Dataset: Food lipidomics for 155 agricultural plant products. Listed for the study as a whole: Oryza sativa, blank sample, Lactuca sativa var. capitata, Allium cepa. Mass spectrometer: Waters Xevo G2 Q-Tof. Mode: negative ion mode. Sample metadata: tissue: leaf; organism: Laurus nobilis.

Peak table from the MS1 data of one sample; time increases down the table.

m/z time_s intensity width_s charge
107.026 455 2.7e2 5 -
187.942 455 2.3e2 2 -
320.714 455 4.2e2 3 -
1021.828 455 4.3e2 2 1
756.436 455 2.2e2 2 -
322.716 456 4.0e2 5 -
734.460 456 3.6e2 1 -
1082.844 456 2.8e2 2 -
1056.837 456 2.6e2 2 -
672.483 456 7.0e2 1 -
1012.798 456 5.7e2 6 -
133.042 456 4.2e2 3 -
221.847 456 3.3e2 2 -
1019.853 456 2.4e2 3 -
199.806 456 6.2e2 2 -
746.597 456 4.5e2 2 -
670.455 456 6.8e2 2 -
199.810 456 4.8e2 2 -
747.602 456 4.8e2 5 -
127.048 456 4.6e2 2 -
101.933 456 3.1e2 2 -
974.819 457 6.5e2 4 -
134.892 457 1.9e2 2 -
667.455 457 4.7e2 2 -
748.622 457 3.0e2 2 -
187.946 457 2.0e2 4 -
991.802 457 6.5e2 2 -
697.479 457 5.2e2 2 -
187.939 457 2.3e2 2 -
123.055 457 2.3e2 2 -
144.925 457 2.2e2 2 -
693.449 457 6.2e2 6 -
1524.145 457 5.2e2 2 -
219.845 457 3.5e2 2 -
111.007 457 2.5e2 2 -
1526.159 457 2.0e2 2 -
695.473 458 5.4e2 1 -
286.755 458 4.6e2 1 -
1021.828 458 4.1e2 1 -
1045.867 458 3.6e2 3 -
